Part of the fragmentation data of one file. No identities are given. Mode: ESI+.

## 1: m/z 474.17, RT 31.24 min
mass_to_charge = [327.12, 345.12, 456.25]
abundance = [100, 23, 18]

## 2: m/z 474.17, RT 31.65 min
mass_to_charge = [327.12, 345.12, 456.15]
abundance = [100, 18, 16]

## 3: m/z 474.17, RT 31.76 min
mass_to_charge = [327.14, 328.16, 345.10, 346.20, 457.16]
abundance = [31, 100, 7, 21, 21]

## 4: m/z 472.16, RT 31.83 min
mass_to_charge = [300.09, 343.18, 385.25, 404.21, 411.31, 428.27, 429.23, 454.28]
abundance = [48, 23, 9, 100, 10, 2, 17, 20]

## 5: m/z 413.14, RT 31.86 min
mass_to_charge = [267.13, 281.10]
abundance = [3, 100]

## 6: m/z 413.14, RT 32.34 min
mass_to_charge = [268.17, 281.10]
abundance = [2, 100]

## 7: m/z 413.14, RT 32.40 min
mass_to_charge = [268.15, 281.10]
abundance = [4, 100]

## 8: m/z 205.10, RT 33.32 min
mass_to_charge = [188.03]
abundance = [100]

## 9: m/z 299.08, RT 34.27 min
mass_to_charge = [92.95, 136.97]
abundance = [2, 100]

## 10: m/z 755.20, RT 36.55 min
mass_to_charge = [609.24, 610.22]
abundance = [20, 100]

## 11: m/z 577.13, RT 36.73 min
mass_to_charge = [288.13, 289.10, 290.20, 407.13, 408.23, 425.13, 426.13, 451.35, 452.29, 560.10]
abundance = [4, 14, 10, 21, 52, 36, 100, 9, 23, 11]

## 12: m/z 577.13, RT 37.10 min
mass_to_charge = [245.11, 287.07, 289.19, 299.09, 407.12, 425.22, 451.24, 559.23]
abundance = [4, 6, 16, 4, 56, 100, 19, 6]

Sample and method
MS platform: LTQ-FT
